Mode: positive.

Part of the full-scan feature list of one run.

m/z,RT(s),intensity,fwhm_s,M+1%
483.937,159,8.2e3,2,72
363.205,159,8.1e3,3,-
725.399,159,7.6e3,2,81
363.455,159,5.6e3,2,-
790.237,159,5.2e3,2,49
272.936,159,7.6e3,5,-
677.494,159,7.3e3,3,-
190.089,159,5.3e3,2,-
273.955,159,5.7e3,1,-
388.255,160,5.4e4,2,15
371.228,160,2.5e4,2,15
350.115,160,1.6e4,2,16
593.704,160,8.3e3,2,-
594.309,160,7.4e3,2,-
409.183,160,5.9e3,1,-
325.193,160,3.0e4,2,19
594.109,160,1.0e4,2,-
593.905,160,1.1e4,2,-
667.091,160,7.8e3,2,-
519.763,160,7.2e3,2,67
666.838,160,6.6e3,2,102
599.387,160,6.2e3,2,37
706.082,160,5.5e3,3,-
494.273,160,5.5e3,2,-
706.225,160,5.2e3,2,-
687.319,161,1.1e4,2,73
272.186,161,1.2e4,2,-
215.125,161,9.3e3,3,-
377.144,161,7.9e3,3,-
118.123,161,5.3e3,3,-
617.361,161,2.9e4,2,30
417.451,161,2.3e4,2,43
417.700,161,1.9e4,2,-
556.264,161,1.5e4,2,80
814.918,161,1.3e4,2,81
537.613,161,7.0e3,2,99
672.350,161,6.2e3,2,71
291.145,162,4.3e4,2,14
777.885,162,5.0e4,2,48
777.633,162,3.1e4,2,131
541.286,162,2.4e4,2,55
787.618,162,6.0e3,2,-
759.170,162,5.2e4,2,-
758.775,162,5.0e4,2,13
759.373,162,2.9e4,2,-
948.460,162,2.8e4,2,13
948.210,162,2.4e4,2,95
948.961,162,1.3e4,2,-
147.091,162,1.2e4,4,12
766.559,162,1.2e4,2,-
766.359,162,1.2e4,2,20
947.959,162,1.0e4,2,-
787.368,162,7.4e3,2,58
437.868,162,5.9e3,2,66
957.948,162,5.8e3,2,-
766.159,162,5.7e3,1,-
630.100,162,5.5e3,2,-
758.967,163,5.1e4,2,6
758.573,163,2.3e4,2,66
766.765,163,9.4e3,2,-
766.960,163,6.4e3,2,-
273.955,163,6.2e3,6,-
749.123,163,5.4e3,2,129
511.508,163,9.2e3,2,61
486.584,163,5.4e3,2,53
511.756,164,1.2e4,2,-
516.308,164,1.1e4,2,53
573.305,164,7.6e3,2,-
272.933,164,7.4e3,8,-
682.005,164,5.4e3,2,-
583.698,164,5.2e3,2,-
491.932,164,1.4e4,2,70
622.797,164,7.6e3,2,70
578.802,164,5.8e3,3,76
737.388,164,5.2e3,2,70
394.874,164,1.3e4,1,-
282.171,165,2.8e4,2,18
478.239,165,1.9e4,2,55
478.491,165,1.8e4,2,-
413.884,165,1.4e4,2,54
254.115,165,1.3e4,2,-
637.313,165,7.0e3,2,102
556.296,165,5.2e3,2,82
620.316,165,5.2e3,2,58
278.119,165,1.4e4,2,-
447.564,165,1.0e4,2,71
400.584,165,6.9e3,2,61
538.780,165,1.9e4,2,35
415.254,165,1.6e4,2,19
538.530,165,1.6e4,2,76
431.029,165,5.6e3,2,-
599.390,166,2.9e4,2,32
300.199,166,1.1e4,3,35
384.873,166,5.3e3,2,61
263.138,166,1.3e4,2,-
343.541,166,1.0e4,2,59
343.131,166,9.9e3,2,-
525.869,166,8.7e3,2,-
657.082,166,6.6e3,2,47
525.666,166,6.5e3,2,-
416.200,167,9.2e3,2,42
526.064,167,7.1e3,2,-
277.802,167,6.4e3,3,-
456.239,167,5.5e3,3,-
356.686,167,5.1e3,2,-
248.223,167,2.2e4,2,-
793.443,167,5.9e3,2,49
544.628,167,5.6e3,2,90
442.927,167,1.9e4,2,73
663.883,167,7.6e3,2,68
245.138,168,5.8e3,2,-
501.284,168,1.1e4,2,53
279.096,168,7.3e3,5,-
609.300,168,7.2e3,3,48
472.775,168,5.4e3,3,60
462.255,168,1.4e4,2,-
530.755,168,5.2e3,2,63
279.092,169,7.6e3,2,-
429.477,169,6.6e3,2,53
578.303,169,2.6e4,2,96
433.982,169,1.5e4,2,44
255.945,169,1.4e4,29,-
434.231,169,1.2e4,3,-
272.936,169,7.6e3,2,-
429.730,169,5.9e3,3,-
521.782,170,7.2e3,2,58
459.279,170,9.5e3,2,-
476.309,170,6.0e4,2,18
481.261,170,4.6e4,2,18
498.943,170,1.2e4,2,81
307.483,171,7.7e3,3,-
565.602,172,4.9e4,2,92
554.263,172,7.7e3,2,25
578.253,172,6.0e3,2,88
433.944,172,8.9e3,2,46
594.613,172,8.2e3,2,87
434.195,172,7.7e3,2,-
469.750,172,3.5e4,2,-
469.501,172,3.0e4,2,55
536.581,172,1.5e4,2,86
625.662,172,1.4e4,2,100
501.604,172,8.3e3,2,81
393.955,173,2.5e4,2,-
402.688,173,1.9e4,2,42
402.940,173,1.7e4,2,-
785.393,173,1.7e4,2,81
474.909,173,1.6e4,2,81
360.186,173,8.4e3,3,59
470.255,173,7.1e3,2,-
539.780,173,5.9e3,3,-
516.307,173,5.7e3,3,-
360.190,173,6.8e3,3,72
562.623,173,6.5e3,2,-
462.741,174,7.5e3,2,50
520.331,174,5.1e4,2,-
525.286,174,3.2e4,2,19
503.305,175,6.2e3,2,-
572.812,175,1.4e4,2,57
583.795,175,7.2e3,3,21
394.865,175,6.9e3,3,53
471.259,176,1.3e4,2,-
471.010,176,1.0e4,2,75
394.857,176,7.2e3,3,-
591.788,176,6.0e3,2,58
304.212,176,5.2e3,2,-
564.320,176,1.9e4,2,69
532.618,176,1.0e4,2,80
400.243,177,3.9e4,2,61
599.847,177,3.4e4,3,62
610.844,177,2.0e4,2,59
515.303,177,9.1e3,3,36
412.885,177,8.0e3,2,65
441.267,177,7.2e3,2,-
621.836,177,5.8e3,2,74
618.825,177,5.2e3,2,76
448.214,177,3.7e4,2,76
671.811,177,9.5e3,2,85
460.861,177,6.2e3,2,-
571.332,178,5.1e3,3,63
279.092,178,7.5e3,7,-
529.400,178,1.5e4,2,30
265.203,178,8.1e3,2,-
564.358,178,3.7e4,2,23
569.314,178,2.3e4,2,22
606.844,178,5.7e3,2,-
276.126,179,1.4e4,2,-
441.181,179,4.6e4,2,16
377.184,179,1.1e4,2,-
463.164,179,1.0e4,2,23
611.968,179,2.9e4,2,106
459.982,179,1.3e4,2,-
437.253,180,9.2e3,3,-
468.713,180,9.1e3,3,51
183.185,180,8.1e3,2,-
436.755,180,7.4e3,2,-
265.223,180,6.3e3,2,-
539.961,181,5.2e3,2,103
279.095,181,6.2e4,1,14
241.978,181,3.2e4,2,-
316.054,181,2.3e4,1,-
198.941,181,1.9e4,1,-
318.878,181,1.4e4,2,-
194.154,181,1.3e4,102,-
273.955,181,9.9e3,26,-
783.852,182,1.3e4,2,79
535.557,182,6.4e3,2,77
608.384,182,2.5e4,2,26
613.337,182,1.4e4,2,26
553.950,182,1.3e4,2,95
646.843,183,5.8e3,2,80
520.268,184,2.9e4,2,86
779.894,184,7.3e3,2,76
532.915,184,5.5e3,2,92
540.042,184,8.4e3,2,-
689.111,184,7.5e3,2,-
539.790,184,6.9e3,2,78
861.387,184,5.1e3,3,-
258.215,184,4.0e4,2,33
515.420,184,2.0e4,2,33
689.316,184,7.3e3,2,-
481.234,185,2.7e4,2,76
268.190,185,1.6e4,2,-
721.347,185,7.6e3,2,85
558.281,185,5.4e3,2,104
556.990,185,1.8e4,2,98
657.360,185,9.0e3,2,-
652.411,185,1.8e4,2,27
491.258,185,6.0e3,2,91
674.904,186,5.6e3,2,-
177.954,186,5.5e3,32,-
539.300,186,1.1e4,2,86
590.818,186,1.1e4,2,64
423.572,186,5.9e3,2,-
726.340,187,3.2e4,2,75
243.206,187,1.6e4,2,-
497.214,187,1.1e4,2,70
651.327,187,6.6e3,2,102
548.052,187,5.2e3,2,-
451.219,187,7.2e3,2,-
326.826,187,1.4e4,2,50
489.734,187,1.1e4,2,49
506.521,187,8.4e3,2,-
272.936,187,8.1e3,14,-
506.268,187,7.5e3,3,66
680.359,187,6.9e3,2,39
422.548,188,5.5e3,2,68
345.126,188,7.4e3,2,-
97.992,189,4.6e4,125,-
273.166,189,1.5e4,3,-
696.435,189,1.1e4,2,32
713.687,189,1.6e4,2,107
229.139,189,1.2e4,5,12
229.142,189,1.3e4,2,12
217.107,189,7.6e3,3,-
239.088,190,3.1e4,3,10
904.883,190,6.6e3,2,85
358.713,190,6.2e3,2,-
204.104,190,8.9e3,2,-
241.105,191,1.9e4,2,-
569.271,191,5.3e3,2,98
184.002,191,1.3e4,126,-
231.907,191,5.4e3,3,-
740.462,191,8.4e3,2,-
286.227,192,2.2e4,2,37
430.243,193,2.8e4,2,22
503.788,193,5.4e3,3,30
503.533,193,5.1e3,3,-
218.151,194,5.2e3,6,-
423.172,194,9.3e3,3,21
576.323,194,6.2e3,2,-
784.489,194,5.6e3,2,-
431.708,194,7.4e3,2,-
791.422,194,5.7e3,2,-
645.599,195,6.9e3,2,-
622.349,196,2.7e4,2,61
633.339,196,1.2e4,3,52
641.322,196,1.1e4,2,61
339.047,196,1.1e4,2,-
450.040,196,7.9e3,2,-
215.048,196,6.8e3,1,-
259.203,196,2.2e4,2,14
427.882,196,1.2e4,2,73
423.273,196,6.0e3,2,-
149.046,197,1.6e4,2,12
151.035,197,1.0e4,61,-
553.780,197,9.0e3,3,46
553.529,197,8.1e3,2,76
203.063,198,1.1e4,4,-
736.446,198,6.4e3,3,38
758.421,198,6.2e3,3,45
299.110,198,2.4e4,2,13
758.431,198,7.8e3,3,36
406.654,198,1.4e4,2,36
445.288,199,7.1e3,2,-
285.131,199,1.3e4,2,-
819.147,199,7.2e3,4,-
905.915,199,6.9e3,3,-
185.114,200,2.8e4,2,8
650.978,200,2.0e4,4,-
939.740,200,1.5e4,4,-
766.778,200,1.1e4,4,-
830.760,200,8.3e3,4,-
857.371,200,7.2e3,3,-
247.086,200,6.7e3,2,-
591.642,200,6.2e3,2,91
846.572,200,5.6e3,4,-
906.190,200,5.5e3,3,-
987.728,200,5.2e3,2,-
705.310,200,3.8e4,4,-
846.069,200,3.3e4,4,-
845.964,200,3.3e4,5,-
939.850,200,1.9e4,4,-
705.473,200,1.8e4,3,-
830.590,200,1.1e4,3,-
712.086,200,9.3e3,2,-
846.467,200,8.9e3,5,-
766.935,200,8.8e3,3,-
712.228,200,7.6e3,3,-
714.731,200,7.2e3,4,-
857.466,200,6.9e3,4,-
272.936,200,7.8e3,4,-
906.097,200,6.8e3,3,-
857.575,200,5.5e3,4,-
576.373,201,6.5e3,3,-
467.302,201,9.5e3,2,46
858.409,201,5.9e3,2,-
858.607,201,5.6e3,2,-
750.462,201,2.8e4,2,33
240.150,201,2.0e4,2,-
772.438,201,8.4e3,3,-
592.369,201,6.4e3,2,38
849.763,201,5.5e3,4,-
536.280,201,2.8e4,2,61
940.072,201,1.6e4,5,-
651.133,201,1.1e4,2,-
940.287,201,7.5e3,4,-
940.404,201,5.2e3,4,-
939.960,202,1.8e4,5,-
276.041,202,1.4e4,2,-
940.184,202,1.3e4,5,-
940.298,202,8.8e3,5,-
254.060,202,6.8e3,3,-
942.394,202,1.2e4,2,80
594.549,202,8.3e3,2,36
641.250,202,6.9e3,2,90
594.297,202,6.3e3,3,85
489.315,203,1.1e4,2,45
491.792,203,6.9e3,2,38
998.560,203,5.6e3,2,-
881.336,203,7.1e3,3,-
998.753,203,6.7e3,3,-
726.912,203,5.8e3,2,57
830.359,204,1.2e4,3,-
922.620,204,9.8e3,3,-
830.669,204,9.4e3,5,-
922.505,204,8.1e3,3,-
922.395,204,7.9e3,2,87
991.626,204,6.4e3,5,-
656.155,204,6.1e3,2,-
655.954,204,6.0e3,2,-
819.694,204,5.4e3,2,62
425.397,204,5.3e4,2,-
411.193,204,1.4e4,2,19
429.184,204,1.3e4,2,17
425.557,204,1.0e4,1,-
871.345,204,9.6e3,2,40
881.281,204,7.8e3,2,-
427.396,204,7.0e3,1,-
755.236,204,6.6e3,3,-
427.675,204,5.4e3,2,-
463.144,204,5.2e3,2,-
991.255,205,1.7e4,3,-
991.377,205,2.0e4,3,-
511.328,205,1.3e4,2,46
513.804,205,7.0e3,2,49
387.137,205,7.8e3,2,-
388.195,205,6.6e3,2,50
203.064,206,1.5e4,2,14
805.379,206,7.2e3,2,-
805.591,206,5.9e3,2,-
758.427,206,5.9e3,2,-
805.389,206,8.0e3,2,-
805.191,206,7.0e3,2,-
842.599,206,5.6e3,2,-
637.864,207,6.0e3,2,-
411.172,207,2.4e4,2,17
533.344,207,1.4e4,2,52
535.817,207,7.4e3,2,57
433.150,207,6.6e3,2,-
241.114,207,7.1e3,2,-
555.353,208,1.5e4,2,58
329.186,208,9.9e3,2,21
750.463,208,9.4e3,2,37
557.828,208,8.7e3,2,50
272.936,208,8.5e3,10,-
723.869,208,8.0e3,4,-
573.276,208,5.6e3,2,58
775.501,209,8.9e3,3,-
775.645,209,6.4e3,3,-
231.907,209,5.7e3,16,-
